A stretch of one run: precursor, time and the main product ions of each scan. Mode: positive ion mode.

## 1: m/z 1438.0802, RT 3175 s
	[704.8051,2]
	[705.9185,9]
	[706.7928,90]
	[707.7317,1]
	[720.8018,11]
	[732.7842,100]
	[733.8773,7]
	[734.9080,2]
	[746.8907,14]
	[791.8134,2]
	[817.9783,2]
	[856.8280,1]
	[889.9644,4]
	[915.8904,12]
	[916.9530,4]
	[917.9540,2]
	[1378.8086,1]
	[1379.5048,5]

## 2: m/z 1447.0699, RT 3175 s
	[664.9381,3]
	[690.6416,5]
	[691.6906,5]
	[706.8505,3]
	[714.8824,100]
	[715.8640,37]
	[716.9319,3]
	[728.9380,6]
	[730.0170,7]
	[732.8428,78]
	[733.8408,40]
	[740.9419,8]
	[741.9476,3]
	[746.8019,11]
	[748.0510,4]
	[756.0728,4]
	[757.8855,5]
	[819.0964,3]
	[915.9973,6]
	[916.8982,7]
	[1203.3384,3]
	[1388.3375,7]

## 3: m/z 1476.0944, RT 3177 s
	[732.7672,100]
	[733.7999,6]
	[734.8271,2]
	[741.8709,1]
	[742.8010,7]
	[743.8691,12]
	[744.7439,83]
	[745.5260,3]
	[746.7397,15]
	[747.8253,3]
	[757.9115,2]
	[758.8668,12]
	[770.7261,2]
	[817.9399,2]
	[868.7510,2]
	[915.9535,6]
	[926.9150,1]
	[927.8652,5]
	[1109.9082,5]
	[1111.0615,2]
	[1417.5061,5]

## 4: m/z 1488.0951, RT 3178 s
	[706.8059,5]
	[732.7897,90]
	[733.7653,32]
	[746.8115,16]
	[747.7391,6]
	[754.7911,3]
	[755.8409,8]
	[756.7745,100]
	[757.7592,38]
	[758.7566,2]
	[770.8315,15]
	[771.8927,5]
	[782.8316,7]
	[783.8400,3]
	[817.8358,1]
	[915.9148,6]
	[916.9552,2]
	[939.8264,6]
	[940.8982,3]
	[966.9901,2]
	[1429.4941,5]
	[1430.5023,4]

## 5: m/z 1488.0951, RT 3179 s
	[571.6696,4]
	[572.6931,5]
	[695.7001,3]
	[696.7133,3]
	[705.9293,3]
	[706.8115,4]
	[732.7855,92]
	[733.7368,2]
	[746.8160,15]
	[747.8662,3]
	[754.7665,17]
	[755.7862,26]
	[756.7822,100]
	[757.7001,3]
	[770.8019,15]
	[782.8253,9]
	[783.8438,2]
	[796.8909,2]
	[915.9011,6]
	[939.9583,7]
	[965.9291,5]
	[1429.5396,5]

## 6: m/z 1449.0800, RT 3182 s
	[690.7458,12]
	[691.8252,3]
	[705.7812,5]
	[715.9238,8]
	[716.7838,100]
	[717.8052,53]
	[730.7688,14]
	[731.8914,6]
	[732.7636,82]
	[733.7482,29]
	[734.9455,5]
	[744.8667,10]
	[746.8022,17]
	[747.8535,7]
	[758.8582,9]
	[759.8333,4]
	[899.9100,3]
	[915.9680,27]
	[916.8805,4]
	[927.9254,8]
	[942.0751,4]
	[1390.4302,4]

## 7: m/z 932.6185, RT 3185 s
	[327.1314,26]
	[355.1407,26]
	[381.4473,29]
	[464.5200,27]
	[522.6830,30]
	[594.5477,31]
	[657.7804,39]
	[668.8442,28]
	[672.8196,48]
	[733.0314,74]
	[733.9266,43]
	[754.8867,29]
	[783.0402,38]
	[839.5160,49]
	[843.0215,32]
	[844.1342,28]
	[845.9128,42]
	[868.6611,64]
	[874.9531,53]
	[914.7214,100]
	[915.4143,69]
	[916.0596,27]

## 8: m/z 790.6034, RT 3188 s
	[184.1474,4]
	[603.7620,13]
	[604.7667,16]
	[605.7334,85]
	[606.6920,2]
	[705.7880,1]
	[732.7664,100]
	[733.9958,1]
	[772.8621,4]

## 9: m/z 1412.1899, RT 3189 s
	[687.7447,1]
	[688.7693,1]
	[704.8663,3]
	[705.8163,78]
	[706.7821,100]
	[707.7813,31]
	[719.8164,3]
	[720.8304,5]
	[721.8549,1]
	[809.9136,1]
	[888.8630,34]
	[889.9142,62]
	[890.8893,24]

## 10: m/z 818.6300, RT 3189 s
	[184.2168,34]
	[185.0109,9]
	[476.5230,7]
	[518.5088,12]
	[522.6111,14]
	[536.5778,7]
	[562.5898,13]
	[578.5217,7]
	[631.8010,30]
	[633.8196,89]
	[678.0806,9]
	[720.8489,16]
	[731.8557,10]
	[733.0283,31]
	[733.8469,100]
	[747.8798,23]
	[758.8875,20]
	[759.7511,39]
	[760.8728,27]
	[776.8979,7]
	[800.8773,46]
	[802.0114,22]

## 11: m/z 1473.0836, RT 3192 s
	[707.8793,7]
	[714.7181,81]
	[715.7352,37]
	[728.8087,5]
	[732.8165,43]
	[733.7605,26]
	[740.7972,52]
	[741.7893,9]
	[746.8022,6]
	[754.8420,12]
	[758.8877,100]
	[759.8431,42]
	[766.9188,15]
	[767.9065,8]
	[772.7698,26]
	[773.9887,8]
	[897.7617,8]
	[915.9956,8]
	[943.0463,10]
	[950.8988,6]
	[1413.5260,5]
	[1414.6520,8]

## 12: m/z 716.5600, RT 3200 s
	[184.0925,100]
	[185.1133,3]
	[573.6075,7]
	[574.6740,31]
	[575.6670,63]

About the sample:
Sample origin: Homo sapiens
Instrument: LTQ Orbitrap Velos
This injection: material: primary human airway epithelial cells; treatment: mock infection; time: 0 h; method: lipidomics LC-MS/MS positive mode, HSS T3 column, LTQ Orbitrap Velos
Title: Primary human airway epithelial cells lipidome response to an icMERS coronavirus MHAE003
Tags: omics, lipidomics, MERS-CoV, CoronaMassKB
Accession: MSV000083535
